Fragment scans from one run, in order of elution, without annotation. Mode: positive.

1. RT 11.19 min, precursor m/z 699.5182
strong (>30%): 699.521
medium (5-30%): 173.078 293.209 549.414 550.418 611.466 612.462 645.371 697.501
weak (<5%): 319.227 383.313 407.319 419.277 551.416 613.469 646.375 696.500

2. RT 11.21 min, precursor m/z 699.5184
strong (>30%): 645.371 699.520
medium (5-30%): 173.080 293.210 419.279 549.414 550.420 611.467 646.376 697.500
weak (<5%): 109.101 265.178 294.214 317.208 319.227 383.316 612.469 647.370

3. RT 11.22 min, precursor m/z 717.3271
strong (>30%): 549.414 550.416
medium (5-30%): 299.226 321.203 439.388 461.363 551.419
weak (<5%): 355.283 440.381 647.482 714.506

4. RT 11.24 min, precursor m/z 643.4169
strong (>30%): 575.430 576.434
medium (5-30%): 271.189 293.210 355.286 466.398 559.432 577.430
weak (<5%): 109.100 127.112 293.177 409.332 437.360 459.353 465.396 641.340

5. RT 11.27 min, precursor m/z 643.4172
strong (>30%): 575.430 576.432
medium (5-30%): 271.193 293.170 293.207 465.399 487.381 559.430 577.438
weak (<5%): 237.146 355.286 409.334 419.273 466.402 560.432 641.332

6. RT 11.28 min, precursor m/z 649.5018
strong (>30%): 647.487
medium (5-30%): 293.209 355.285 559.433 649.502
weak (<5%): 237.143 265.178 294.210 295.214 356.283 419.277 420.279 421.292 465.392 503.379 537.454 560.437 561.451

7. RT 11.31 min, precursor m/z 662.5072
strong (>30%): 601.447 659.522 662.507
medium (5-30%): 279.194 293.209 294.211 307.226 321.240 405.262 419.278 421.288 433.298 573.454 574.457 602.445 603.454 660.532

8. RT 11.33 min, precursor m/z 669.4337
strong (>30%): 601.446 602.451
medium (5-30%): 291.194 293.215 319.189 319.224 320.229 321.200 383.315 417.263 445.292 491.408 535.432 536.442 585.457 603.451
weak (<5%): 311.295 586.452

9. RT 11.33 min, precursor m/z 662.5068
strong (>30%): 659.524 662.506
medium (5-30%): 279.194 293.209 307.229 321.243 369.301 405.263 419.278 535.442 551.469 553.490 573.446 574.446 575.471 601.441 602.449 660.526

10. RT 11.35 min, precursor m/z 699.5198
strong (>30%): 699.520
medium (5-30%): 291.195 317.207 535.437
weak (<5%): 293.208 319.223 383.309 409.329 417.261 419.277 561.453 583.435 585.450 611.469 613.477 628.464 639.493 697.505

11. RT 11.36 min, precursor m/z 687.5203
strong (>30%): 685.443 687.520
medium (5-30%): 319.220 535.432 599.470 627.458 685.503
weak (<5%): 279.195 293.207 369.298 405.262 419.272 445.292 536.444 561.452 600.481 621.472 628.468

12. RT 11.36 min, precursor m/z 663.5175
strong (>30%): 661.503 663.516
medium (5-30%): 279.195 293.209 535.435 573.449 660.532
weak (<5%): 323.253 369.301 383.309 405.264 406.264 433.292 536.443 574.455 575.459 601.457 602.438

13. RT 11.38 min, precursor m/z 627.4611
strong (>30%): 561.449 627.464
medium (5-30%): 327.255 349.234 427.284 489.393 517.429 562.452 563.434
weak (<5%): 90.977 301.215 405.305 490.399 511.380 518.432 539.414 564.438 624.033

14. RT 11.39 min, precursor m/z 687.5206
strong (>30%): 687.520
medium (5-30%): 279.192 319.229 561.455 562.455 599.466 627.462 685.441
weak (<5%): 293.208 395.320 405.267 409.333 419.281 445.290 563.431 600.468 628.472 685.509

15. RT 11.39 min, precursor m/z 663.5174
strong (>30%): 661.503 663.520
medium (5-30%): 279.192 293.210 660.529
weak (<5%): 99.083 265.180 321.240 383.323 407.279 573.449 575.469 602.462

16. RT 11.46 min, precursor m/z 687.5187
strong (>30%): 687.519
medium (5-30%): 319.224 369.301 563.432 599.463 621.466 627.456 685.440
weak (<5%): 320.228 321.245 445.295 600.462 628.458 685.371

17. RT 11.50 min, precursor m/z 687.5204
strong (>30%): 687.517
medium (5-30%): 319.227 369.298 563.424 599.473 600.470 685.435
weak (<5%): 291.191 320.226 321.238 445.285 447.306 549.454 577.477 601.488 685.495

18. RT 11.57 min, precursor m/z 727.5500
strong (>30%): 725.535 727.550
medium (5-30%): 293.209 317.209 447.308
weak (<5%): 318.208 319.219 321.240 409.334 411.347 443.278 577.442 589.448 611.463 637.487 639.500 685.447

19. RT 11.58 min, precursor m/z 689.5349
strong (>30%): 687.516 689.531
medium (5-30%): 319.228
weak (<5%): 291.206 686.456

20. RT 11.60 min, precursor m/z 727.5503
strong (>30%): 727.552
medium (5-30%): 293.210 321.241 447.308 577.447 725.534
weak (<5%): 317.209 319.227 322.247 409.334 429.293 449.318 578.447 611.467 612.467 639.493 640.502 685.433

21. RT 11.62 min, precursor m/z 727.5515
strong (>30%): 727.552
medium (5-30%): 321.241 447.310 577.445 578.449 725.535
weak (<5%): 173.079 293.209 317.209 319.228 407.316 409.331 443.278 448.312 611.467 639.496 640.504 685.442

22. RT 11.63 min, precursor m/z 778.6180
strong (>30%): 778.620
medium (5-30%): 101.070 158.963 226.952
weak (<5%): 90.976 577.447 775.607

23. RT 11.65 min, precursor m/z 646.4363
strong (>30%): 577.446 578.449
medium (5-30%): 327.256 383.314 439.377 579.450
weak (<5%): 155.143 211.209 299.220 321.204 328.255 349.239 405.301 411.348 440.386 461.364 462.365 580.459

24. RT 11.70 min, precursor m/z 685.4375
strong (>30%): 685.438

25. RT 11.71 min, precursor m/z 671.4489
strong (>30%): 603.460 604.460
medium (5-30%): 127.111 293.207 383.316 437.365 465.394 487.376 559.445 587.473 605.467

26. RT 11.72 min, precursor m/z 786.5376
strong (>30%): 124.087
medium (5-30%): 123.091 125.083 264.270 495.264 551.329 607.393 608.400 663.455
weak (<5%): 122.097 126.068 127.084 128.107 496.274 552.334 664.459

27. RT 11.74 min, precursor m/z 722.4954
strong (>30%): 685.438
medium (5-30%): 495.268 496.270 551.330 552.335 607.392 608.395 663.456 664.459 686.442
weak (<5%): 439.207 497.279 551.392 553.325 609.397 639.493 687.440

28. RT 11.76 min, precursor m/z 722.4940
strong (>30%): 685.440
medium (5-30%): 319.224 495.266 551.330 552.336 607.393 608.397 663.453 664.460 686.440
weak (<5%): 409.327 439.202 445.291 496.269 553.331 639.499 687.449

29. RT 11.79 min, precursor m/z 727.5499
strong (>30%): 727.550
medium (5-30%): 319.225 445.292 639.498 685.436 686.441
weak (<5%): 320.227 321.238 409.333 423.316 431.312 446.293 447.308 577.451 617.513 640.500 641.513 687.443

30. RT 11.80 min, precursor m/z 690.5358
strong (>30%): 690.538
medium (5-30%): 279.192 293.207 321.239 369.305 391.282 425.328 433.294 447.309 601.482 603.467 603.508 629.473 687.134 687.446 687.515 687.808 688.448

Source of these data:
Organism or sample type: Bos taurus (cow) with fermenting bacteria
MS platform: maXis
Brand: Horizon
Method: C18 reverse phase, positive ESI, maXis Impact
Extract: ethanol-water (9:1)
Material: organic milk
Title: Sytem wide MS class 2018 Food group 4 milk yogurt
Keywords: yogurt, milk, food, GFOP
